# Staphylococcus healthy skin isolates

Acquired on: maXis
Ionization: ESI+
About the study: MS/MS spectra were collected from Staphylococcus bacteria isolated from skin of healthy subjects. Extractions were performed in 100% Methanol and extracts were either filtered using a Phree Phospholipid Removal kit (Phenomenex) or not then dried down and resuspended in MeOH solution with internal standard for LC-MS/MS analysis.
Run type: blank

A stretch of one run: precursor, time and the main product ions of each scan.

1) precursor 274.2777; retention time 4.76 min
235.1314 10
256.2420 12
274.2785 100

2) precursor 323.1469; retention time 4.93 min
164.9346 7
205.9743 9
251.1261 5
265.2477 6
277.8262 2
299.1000 6
317.0876 17
323.1434 100

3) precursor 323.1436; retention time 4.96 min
82.0284 9
128.0688 11
165.0710 17
207.1233 14
251.1120 10
260.1061 14
263.1190 28
264.1332 15
269.0715 10
271.0935 9
281.0933 9
285.1113 9
295.8709 14
300.0919 12
304.1491 24
307.0770 12
317.1016 20
323.1458 100

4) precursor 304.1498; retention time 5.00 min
97.0664 46
115.0608 47
122.0733 100
246.0811 87
247.1278 76
250.7996 47
263.1197 99
264.1367 70
279.0740 94
281.1408 43
281.8786 61
287.1970 53

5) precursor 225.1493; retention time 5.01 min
97.1037 14
97.9888 8
100.0725 13
117.9835 14
149.1290 9
161.9804 13
169.0864 15
178.9731 5
188.9582 8
197.1277 15
206.1178 10
225.1477 100

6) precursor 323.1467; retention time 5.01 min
112.0597 9
114.0634 7
164.0027 7
245.1449 7
251.1137 3
252.1030 5
264.0422 11
307.0487 6
307.2230 4
317.1149 15
321.2047 3
323.1442 100

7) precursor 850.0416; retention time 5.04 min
228.8995 6
236.9718 8
247.8892 7
248.9164 8
287.9806 7
304.8990 8
319.9320 16
349.9792 7
451.9562 7
543.9510 7
571.3471 6
583.9681 7
607.1027 6
675.9504 7
675.9921 14
808.0001 100
809.0014 23
850.0374 38

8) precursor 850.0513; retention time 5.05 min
228.9162 5
233.0714 5
245.9282 6
248.9207 7
286.0137 6
290.9192 7
299.9570 7
319.9270 17
431.9431 7
511.9583 5
543.9506 7
543.9871 8
675.9672 9
676.0069 11
693.9832 5
808.0043 100
808.9621 8
809.0181 12

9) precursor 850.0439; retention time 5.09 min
244.1373 8
248.9124 6
370.9875 6
424.6877 6
436.8841 7
451.9487 9
478.9829 6
543.9571 7
655.9357 6
655.9693 8
675.9761 23
790.9409 7
807.8318 7
807.9081 15
807.9985 100
808.9614 9
809.0120 17
810.0162 11

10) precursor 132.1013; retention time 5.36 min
86.0984 19
132.1047 100

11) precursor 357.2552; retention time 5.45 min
99.0408 23
109.1063 36
271.1684 15
301.1626 21
301.1819 36
303.1866 24
310.0748 11
340.9825 15
355.2821 24
357.2546 100

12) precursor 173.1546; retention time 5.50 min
89.0569 20
90.8806 22
103.0607 21
103.0781 25
128.1168 22
173.1561 100

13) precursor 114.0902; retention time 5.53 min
103.5082 23
114.0911 100

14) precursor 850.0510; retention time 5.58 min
216.9197 6
228.9189 8
245.9410 6
261.1667 6
282.9218 6
283.0668 7
288.0085 7
339.0280 6
563.9387 7
635.9599 6
675.9657 20
807.8323 6
807.9974 100
808.8682 8
808.9937 16
809.0452 7
809.9942 7
850.0453 40

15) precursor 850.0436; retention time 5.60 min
236.9605 10
254.9674 7
319.8624 7
319.9481 7
332.1318 6
342.9184 6
373.1548 6
411.9479 9
523.9258 7
548.8525 8
563.9753 8
655.9732 9
675.9619 15
807.8884 14
808.0057 100
808.9976 15
810.0289 7
850.0510 48

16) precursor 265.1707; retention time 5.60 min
95.0870 96
196.0622 39
206.1359 77
241.1199 100
248.0386 16
249.0263 15
249.1141 45
249.1412 39

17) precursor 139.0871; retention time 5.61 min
93.0630 9
121.0352 8
121.0763 19
139.0845 100

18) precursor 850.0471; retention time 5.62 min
228.9163 9
249.1165 9
268.9967 8
299.9033 8
320.9261 11
391.9619 8
404.9684 11
405.8362 8
501.9775 8
503.9416 8
524.9680 8
592.0510 9
675.9211 9
675.9921 21
676.9875 11
807.9993 100
809.0189 35
850.0449 45

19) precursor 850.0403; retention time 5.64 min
247.9348 9
317.9406 15
320.9171 8
339.9429 11
346.9824 11
348.9694 13
471.9555 8
552.0148 9
563.9104 9
563.9775 10
675.9808 14
676.0133 13
712.8412 8
807.9053 22
808.0072 100
808.9568 18
809.0085 28
850.0428 28

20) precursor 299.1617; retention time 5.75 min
160.9911 36
239.1734 52
241.0966 40
257.2494 100
258.2641 63
263.8700 37
272.8910 22
279.2403 27
283.2816 30

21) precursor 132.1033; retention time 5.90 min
131.1626 21
131.9303 28
131.9735 13
132.1031 100

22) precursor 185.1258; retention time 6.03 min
113.9659 16
161.9809 4
185.1292 100

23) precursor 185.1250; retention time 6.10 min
83.9300 17
160.9688 20
185.1265 100

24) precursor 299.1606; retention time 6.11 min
85.0954 16
143.1019 22
174.8548 14
183.1387 23
241.1398 10
257.2346 12
283.2211 12
297.2065 15
299.1631 100

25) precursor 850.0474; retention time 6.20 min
141.0548 8
227.9288 7
287.9525 13
348.9800 7
418.9417 11
451.9553 8
460.9593 7
523.9741 9
543.9407 7
655.9851 13
675.9342 9
675.9664 8
678.0183 8
807.9143 21
807.9989 100
809.0164 30
810.0262 8
850.0408 70

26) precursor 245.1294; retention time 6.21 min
81.0472 20
116.9705 9
124.0796 14
125.1383 23
186.9512 14
221.1432 18
245.1309 100

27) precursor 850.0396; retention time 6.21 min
227.9250 6
236.9626 13
254.9548 7
286.1367 9
286.9856 7
302.1644 9
341.9424 7
370.9569 9
391.9359 7
419.9794 8
543.9756 7
563.9525 12
583.9872 8
675.9744 12
807.7460 8
807.9969 100
808.9967 7
850.0463 31

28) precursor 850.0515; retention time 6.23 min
210.9170 11
227.9180 8
245.9166 8
296.9299 9
310.9771 8
339.9455 19
391.9295 12
468.3499 8
492.9348 10
523.9346 9
543.9708 19
563.9688 10
594.0113 9
676.9418 8
693.9622 11
807.9282 20
807.9989 100
809.0104 28

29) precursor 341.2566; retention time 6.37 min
163.0109 7
197.1317 6
233.1016 4
251.0699 4
255.1327 5
256.1412 5
269.2080 4
271.1578 4
281.1813 4
285.1428 3
285.1668 6
288.1112 7
301.1386 10
305.0620 3
311.2025 5
319.1540 4
325.2675 5
341.2592 100

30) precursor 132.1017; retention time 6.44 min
86.0913 42
132.1030 100
